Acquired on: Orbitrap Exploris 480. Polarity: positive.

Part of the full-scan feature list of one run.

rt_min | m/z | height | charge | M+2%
2.60 | 1075.711 | 9.2e4 | - | -
2.60 | 1054.365 | 8.1e4 | - | -
2.60 | 1070.437 | 6.5e4 | - | -
2.60 | 1071.402 | 6.3e4 | - | -
2.60 | 1075.226 | 4.2e4 | - | -
2.60 | 1051.953 | 3.9e4 | - | -
2.60 | 1083.458 | 3.9e4 | - | -
2.60 | 1055.504 | 3.7e4 | - | -
2.60 | 1055.746 | 3.3e4 | - | -
2.60 | 1057.369 | 3.2e4 | 3 | -
2.60 | 1051.887 | 2.7e4 | - | -
2.60 | 1063.244 | 2.6e4 | - | -
2.60 | 1092.527 | 2.6e4 | - | -
2.60 | 1061.297 | 2.2e4 | - | -
2.60 | 1094.779 | 2.1e4 | - | -
2.60 | 1068.685 | 1.9e4 | - | -
2.60 | 1066.909 | 1.8e4 | - | -
2.60 | 1065.469 | 1.5e4 | - | -
2.60 | 1066.200 | 1.5e4 | 2 | -
2.60 | 1079.281 | 1.4e4 | - | -
2.60 | 1072.782 | 1.4e4 | - | -
2.60 | 1069.930 | 1.2e4 | 1 | -
2.60 | 1050.530 | 1.1e4 | - | -
2.60 | 1088.805 | 9.7e3 | - | -
2.61 | 1080.798 | 7.5e4 | - | -
2.61 | 1060.383 | 6.5e4 | - | -
2.61 | 1091.373 | 5.7e4 | - | -
2.61 | 1058.694 | 3.5e4 | - | -
2.61 | 1053.970 | 2.2e4 | - | -
2.61 | 1067.330 | 2.0e4 | - | -
2.61 | 1072.157 | 2.0e4 | - | -
2.61 | 1092.002 | 1.9e4 | - | -
2.61 | 1064.888 | 1.7e4 | - | -
2.61 | 1084.179 | 1.7e4 | - | -
2.61 | 1076.891 | 1.4e4 | - | -
2.61 | 1065.252 | 1.3e4 | - | -
2.61 | 1082.181 | 1.1e4 | 3 | -
2.61 | 1051.088 | 1.0e4 | - | -
2.63 | 1057.294 | 1.1e5 | - | -
2.63 | 1055.586 | 1.0e5 | - | -
2.63 | 1075.518 | 8.7e4 | - | -
2.63 | 1077.580 | 6.2e4 | - | -
2.63 | 1060.504 | 6.0e4 | - | -
2.63 | 1071.339 | 4.4e4 | - | -
2.63 | 1069.342 | 4.2e4 | - | -
2.63 | 1069.711 | 3.9e4 | - | -
2.63 | 1062.981 | 3.7e4 | - | -
2.63 | 1050.943 | 3.6e4 | - | -
2.63 | 1067.555 | 3.0e4 | - | -
2.63 | 1064.959 | 2.7e4 | 1 | -
2.63 | 1059.755 | 2.6e4 | - | -
2.63 | 1097.621 | 2.4e4 | - | -
2.63 | 1099.258 | 2.3e4 | - | -
2.63 | 1063.545 | 2.0e4 | - | -
2.63 | 1074.259 | 2.0e4 | 3 | -
2.63 | 1062.388 | 1.9e4 | 3 | -
2.63 | 1088.086 | 1.8e4 | - | -
2.63 | 1070.234 | 1.6e4 | - | -
2.63 | 1060.237 | 1.6e4 | - | -
2.63 | 1083.999 | 1.6e4 | 1 | -
2.63 | 1057.061 | 1.5e4 | - | -
2.63 | 1082.935 | 1.4e4 | - | -
2.63 | 1054.689 | 1.1e4 | - | -
2.63 | 1068.851 | 9.6e3 | - | -
2.64 | 1054.587 | 6.0e4 | - | -
2.64 | 1088.319 | 5.3e4 | - | -
2.64 | 1051.370 | 5.0e4 | - | -
2.64 | 1072.715 | 4.5e4 | - | -
2.64 | 1078.972 | 3.5e4 | 1 | -
2.64 | 1089.692 | 2.9e4 | - | -
2.64 | 1075.956 | 2.9e4 | 2 | -
2.64 | 1068.426 | 2.7e4 | - | -
2.64 | 1061.670 | 2.5e4 | 3 | -
2.64 | 1050.772 | 2.3e4 | - | -
2.64 | 1064.199 | 2.3e4 | - | -
2.64 | 1079.220 | 2.1e4 | - | -
2.64 | 1063.619 | 2.0e4 | - | -
2.64 | 1088.976 | 2.0e4 | 1 | -
2.64 | 1061.762 | 2.0e4 | - | -
2.64 | 1060.938 | 1.9e4 | 1 | -
2.64 | 1082.393 | 1.9e4 | - | -
2.64 | 1093.682 | 1.6e4 | - | -
2.64 | 1080.452 | 1.5e4 | - | -
2.64 | 1098.157 | 1.3e4 | - | -
2.64 | 1081.142 | 1.1e4 | - | -
2.64 | 1064.402 | 1.1e4 | - | -
2.64 | 1067.860 | 1.0e4 | 3 | -
2.65 | 1076.360 | 7.8e4 | 1 | 74
2.65 | 1073.705 | 6.1e4 | 1 | -
2.65 | 1076.708 | 6.0e4 | 2 | -
2.65 | 1055.367 | 4.3e4 | - | -
2.65 | 1096.712 | 4.1e4 | 1 | -
2.65 | 1070.747 | 3.6e4 | - | -
2.65 | 1086.309 | 3.2e4 | - | -
2.65 | 1053.251 | 3.1e4 | 2 | -
2.65 | 1050.242 | 3.0e4 | - | -
2.65 | 1077.897 | 2.9e4 | - | -
2.65 | 1056.975 | 2.7e4 | - | -
2.65 | 1052.549 | 2.5e4 | - | -
2.65 | 1076.034 | 2.2e4 | 1 | -
2.65 | 1051.480 | 2.0e4 | 1 | -
2.65 | 1092.922 | 1.4e4 | - | -
2.65 | 1095.428 | 1.3e4 | - | -
2.65 | 1086.888 | 1.3e4 | 1 | 74
2.65 | 1059.605 | 7.6e3 | - | -
2.65 | 1055.857 | 7.4e3 | - | -
2.66 | 1058.381 | 1.0e5 | - | -
2.66 | 1075.390 | 8.4e4 | - | -
2.66 | 1057.598 | 7.0e4 | - | -
2.66 | 1085.290 | 4.2e4 | - | -
2.66 | 1066.423 | 3.5e4 | - | -
2.66 | 1063.471 | 3.4e4 | 2 | -
2.66 | 1065.901 | 3.2e4 | - | -
2.66 | 1059.692 | 3.0e4 | - | -
2.66 | 1068.987 | 2.6e4 | - | -
2.66 | 1061.237 | 2.6e4 | - | -
2.66 | 1061.387 | 2.5e4 | - | -
2.66 | 1084.065 | 2.4e4 | - | -
2.66 | 1054.971 | 2.3e4 | 1 | -
2.66 | 1073.269 | 2.3e4 | - | -
2.66 | 1090.990 | 2.1e4 | - | -
2.66 | 1091.248 | 2.0e4 | - | -
2.66 | 1063.315 | 2.0e4 | - | -
2.66 | 1098.528 | 1.9e4 | - | -
2.66 | 1051.708 | 1.8e4 | - | -
2.66 | 1089.246 | 1.8e4 | 1 | -
2.66 | 1081.450 | 1.7e4 | - | -
2.66 | 1089.905 | 1.7e4 | 2 | -
2.66 | 1054.904 | 1.6e4 | - | -
2.66 | 1095.006 | 1.6e4 | - | -
2.66 | 1094.942 | 1.6e4 | 1 | 85
2.66 | 1052.892 | 1.5e4 | - | -
2.66 | 1060.000 | 1.5e4 | - | -
2.66 | 1087.031 | 1.4e4 | - | -
2.66 | 1058.880 | 1.2e4 | - | -
2.66 | 1050.126 | 8.2e3 | 2 | -
2.67 | 1088.605 | 3.8e4 | - | -
2.67 | 1059.275 | 3.5e4 | - | -
2.67 | 1087.278 | 2.9e4 | - | -
2.67 | 1058.749 | 2.9e4 | - | -
2.67 | 1084.454 | 2.7e4 | - | -
2.67 | 1096.784 | 2.3e4 | 1 | 84
2.67 | 1076.159 | 2.2e4 | - | -
2.67 | 1074.946 | 2.2e4 | - | -
2.67 | 1067.918 | 2.2e4 | - | -
2.67 | 1063.886 | 2.0e4 | - | -
2.67 | 1051.012 | 1.9e4 | 1 | -
2.67 | 1073.941 | 1.9e4 | - | -
2.67 | 1078.160 | 1.6e4 | - | -
2.67 | 1081.930 | 1.5e4 | - | -
2.67 | 1092.233 | 1.2e4 | - | -
2.67 | 1074.159 | 1.1e4 | - | -
2.67 | 1060.179 | 1.1e4 | - | -
2.67 | 1062.528 | 9.8e3 | - | -
2.68 | 1053.591 | 1.1e5 | - | -
2.68 | 1076.584 | 1.1e5 | - | -
2.68 | 1096.355 | 5.9e4 | 1 | -
2.68 | 1056.585 | 5.4e4 | - | -
2.68 | 1069.591 | 4.0e4 | 1 | -
2.68 | 1090.324 | 3.9e4 | - | -
2.68 | 1073.013 | 3.3e4 | - | -
2.68 | 1066.768 | 2.9e4 | - | -
2.68 | 1083.784 | 2.6e4 | - | -
2.68 | 1079.915 | 2.6e4 | - | -
2.68 | 1061.013 | 2.3e4 | - | -
2.68 | 1099.441 | 1.9e4 | - | -
2.68 | 1085.547 | 1.8e4 | - | -
2.68 | 1088.188 | 1.7e4 | 3 | -
2.68 | 1087.962 | 1.2e4 | - | -
2.68 | 1085.134 | 8.5e3 | - | -
2.72 | 1140.685 | 8.4e4 | - | -
2.72 | 1133.320 | 6.2e4 | - | -
2.72 | 1130.658 | 5.1e4 | - | -
2.72 | 1129.985 | 2.8e4 | - | -
2.72 | 1113.399 | 1.7e4 | - | -
2.73 | 1102.549 | 1.0e5 | - | -
2.73 | 1110.325 | 8.7e4 | - | -
2.73 | 1138.838 | 8.5e4 | - | -
2.73 | 1108.328 | 5.5e4 | - | -
2.73 | 1113.785 | 3.9e4 | - | -
2.73 | 1105.377 | 3.8e4 | - | -
2.73 | 1120.269 | 3.6e4 | - | -
2.73 | 1100.910 | 3.5e4 | 1 | -
2.73 | 1100.272 | 3.5e4 | - | -
2.73 | 1103.992 | 3.0e4 | - | -
2.73 | 1102.163 | 2.9e4 | - | -
2.73 | 1104.158 | 2.3e4 | - | -
2.73 | 1139.407 | 2.2e4 | - | -
2.73 | 1113.045 | 2.0e4 | - | -
2.73 | 1108.889 | 1.9e4 | - | -
2.74 | 1117.352 | 6.3e4 | - | -
2.74 | 1104.736 | 6.2e4 | - | -
2.74 | 1118.739 | 5.8e4 | - | -
2.74 | 1145.755 | 5.7e4 | 1 | -
2.74 | 1115.346 | 5.3e4 | - | -
2.74 | 1125.295 | 3.9e4 | - | -
2.74 | 1122.814 | 3.5e4 | 2 | -
2.74 | 1116.754 | 3.0e4 | - | -
2.74 | 1142.433 | 2.3e4 | 1 | -
2.74 | 1114.261 | 2.2e4 | 2 | -
2.74 | 1142.363 | 2.2e4 | - | -
2.74 | 1130.122 | 2.0e4 | 3 | -
2.74 | 1142.671 | 1.9e4 | - | -
2.74 | 1138.660 | 1.8e4 | - | -
2.76 | 1101.732 | 1.0e5 | - | -
2.76 | 1129.779 | 6.6e4 | - | -
2.76 | 1136.330 | 5.8e4 | - | -
2.76 | 1121.434 | 5.0e4 | - | -
2.76 | 1145.228 | 4.6e4 | - | -
2.76 | 1132.764 | 3.5e4 | - | -
2.76 | 1103.919 | 3.0e4 | - | -
2.76 | 1120.738 | 2.9e4 | - | -
2.76 | 1102.981 | 2.7e4 | - | -
2.76 | 1131.657 | 2.3e4 | - | -
2.76 | 1116.926 | 2.1e4 | - | -
2.77 | 1112.781 | 5.7e4 | - | -
2.77 | 1115.667 | 4.5e4 | - | -
2.77 | 1124.386 | 4.4e4 | - | -
2.77 | 1111.991 | 4.3e4 | 3 | -
2.77 | 1115.602 | 3.3e4 | - | -
2.77 | 1118.520 | 3.1e4 | - | -
2.77 | 1131.463 | 3.0e4 | - | -
2.77 | 1127.393 | 2.7e4 | 1 | -
2.77 | 1100.039 | 2.7e4 | - | -
2.77 | 1132.108 | 2.4e4 | - | -
2.77 | 1106.182 | 2.0e4 | - | -
2.77 | 1142.153 | 2.0e4 | - | -
2.77 | 1130.220 | 1.8e4 | - | -
2.78 | 1122.299 | 6.5e4 | - | -
2.78 | 1125.608 | 5.7e4 | - | -
2.78 | 1123.814 | 4.8e4 | - | -
2.78 | 1104.295 | 4.1e4 | - | -
2.78 | 1103.259 | 3.9e4 | - | -
2.78 | 1149.243 | 3.5e4 | - | -
2.78 | 1140.030 | 3.3e4 | - | -
2.78 | 1106.434 | 3.2e4 | - | -
2.78 | 1125.751 | 3.0e4 | - | -
2.78 | 1140.822 | 3.0e4 | 1 | -
2.78 | 1128.654 | 2.8e4 | - | -
2.78 | 1101.450 | 2.8e4 | - | -
2.78 | 1123.443 | 2.5e4 | - | -
2.78 | 1146.569 | 2.5e4 | - | -
2.79 | 1112.491 | 7.3e4 | - | -
2.79 | 1121.759 | 5.1e4 | - | -
2.79 | 1105.869 | 4.2e4 | 1 | -
2.79 | 1141.690 | 4.0e4 | - | -
2.79 | 1117.230 | 3.6e4 | 2 | -
2.79 | 1110.642 | 3.6e4 | - | -
2.79 | 1114.140 | 3.2e4 | - | -
2.79 | 1106.007 | 3.1e4 | 1 | -
2.79 | 1121.464 | 2.9e4 | - | -
2.79 | 1118.136 | 2.7e4 | - | -
2.79 | 1116.132 | 2.6e4 | - | -
2.79 | 1144.360 | 2.6e4 | - | -
2.79 | 1127.999 | 2.4e4 | - | -
2.79 | 1115.465 | 1.6e4 | - | -
2.80 | 1107.587 | 1.1e5 | 1 | -
2.80 | 1101.379 | 1.0e5 | - | -
2.80 | 1104.376 | 7.1e4 | - | -
2.80 | 1101.258 | 4.6e4 | - | -
2.80 | 1144.264 | 4.2e4 | - | -
2.80 | 1147.759 | 4.1e4 | - | -
2.80 | 1143.251 | 3.6e4 | - | -
2.80 | 1119.426 | 3.4e4 | - | -
2.80 | 1137.338 | 3.4e4 | 1 | -
2.80 | 1125.455 | 3.3e4 | 1 | -
2.80 | 1129.564 | 2.5e4 | - | -
2.80 | 1132.612 | 1.9e4 | - | -
2.80 | 1145.819 | 1.8e4 | - | -
2.80 | 1141.591 | 1.8e4 | - | -
2.82 | 1114.342 | 1.0e5 | - | -
2.82 | 1128.469 | 5.9e4 | - | -
2.82 | 1130.788 | 5.2e4 | - | -
2.82 | 1109.319 | 5.1e4 | - | -
2.82 | 1147.615 | 4.8e4 | - | -
2.82 | 1141.419 | 3.5e4 | - | -
2.82 | 1122.440 | 3.3e4 | - | -
2.82 | 1100.264 | 2.8e4 | - | -
2.82 | 1145.086 | 2.7e4 | - | -
2.82 | 1140.258 | 2.6e4 | - | -
2.82 | 1148.921 | 2.4e4 | - | -
2.82 | 1111.219 | 2.4e4 | - | -
2.82 | 1138.748 | 2.2e4 | - | -
2.82 | 1117.934 | 1.9e4 | - | -
2.82 | 1141.761 | 1.8e4 | 2 | -
2.83 | 1124.297 | 8.1e4 | - | -
2.83 | 1124.827 | 5.7e4 | - | -
2.83 | 1105.935 | 2.9e4 | - | -
2.83 | 1120.131 | 2.6e4 | - | -
2.83 | 1114.998 | 2.5e4 | - | -
2.83 | 1123.997 | 1.5e4 | - | -
2.84 | 1103.737 | 8.6e4 | - | -
2.84 | 1127.575 | 8.3e4 | - | -
2.84 | 1112.814 | 5.8e4 | - | -
2.84 | 1118.652 | 5.1e4 | - | -
2.84 | 1135.330 | 4.6e4 | - | -
2.84 | 1119.351 | 4.1e4 | - | -
2.84 | 1106.536 | 4.0e4 | - | -
2.84 | 1148.290 | 4.0e4 | - | -
2.84 | 1125.385 | 3.3e4 | - | -
2.84 | 1101.536 | 3.2e4 | - | -
2.84 | 1104.073 | 3.2e4 | - | -
2.84 | 1126.657 | 3.1e4 | - | -
2.84 | 1102.299 | 2.7e4 | - | -
2.84 | 1130.576 | 2.4e4 | - | -
2.84 | 1122.376 | 2.3e4 | - | -
2.84 | 1121.806 | 2.2e4 | - | -
2.84 | 1134.115 | 2.0e4 | - | -
2.84 | 1106.164 | 1.9e4 | - | -
2.85 | 1106.298 | 6.1e4 | - | -
2.85 | 1139.518 | 5.7e4 | 1 | -
2.85 | 1127.651 | 5.4e4 | - | -
2.85 | 1124.076 | 4.2e4 | - | -
2.85 | 1125.536 | 2.2e4 | - | -
2.89 | 1176.777 | 2.2e4 | - | -
2.89 | 1196.361 | 9.6e3 | - | -
2.89 | 1155.388 | 7.1e3 | - | -
2.90 | 1184.848 | 2.2e4 | - | -
2.90 | 1164.339 | 1.3e4 | - | -
2.90 | 1178.230 | 1.2e4 | - | -
2.90 | 1191.175 | 1.0e4 | - | -
2.90 | 1184.763 | 9.0e3 | - | -
2.91 | 1196.040 | 2.4e4 | - | -
2.91 | 1163.065 | 1.4e4 | - | -
2.91 | 1164.916 | 1.1e4 | - | -
2.91 | 1189.097 | 5.7e3 | - | -
2.91 | 1181.137 | 4.8e3 | - | -
2.91 | 1189.503 | 4.7e3 | - | -
2.91 | 1179.187 | 4.0e3 | - | -
2.92 | 1171.990 | 2.2e4 | - | -
2.92 | 1185.354 | 1.4e4 | - | -
2.92 | 1177.836 | 1.4e4 | - | -
2.92 | 1156.413 | 1.2e4 | - | -
2.92 | 1197.364 | 9.9e3 | - | -
2.92 | 1162.073 | 8.3e3 | - | -
2.92 | 1165.691 | 5.5e3 | - | -
2.93 | 1155.824 | 1.9e4 | - | -
2.93 | 1151.788 | 1.2e4 | - | -
2.93 | 1162.138 | 1.2e4 | - | -
2.93 | 1180.036 | 8.9e3 | - | -
2.95 | 1162.763 | 2.8e4 | - | -
2.95 | 1176.985 | 8.1e3 | - | -
2.95 | 1180.503 | 7.0e3 | - | -
2.96 | 1192.090 | 2.2e4 | - | -
2.96 | 1183.750 | 8.5e3 | - | -
2.96 | 1163.215 | 8.4e3 | - | -
2.97 | 1153.240 | 2.0e4 | - | -
2.97 | 1182.116 | 1.3e4 | - | -
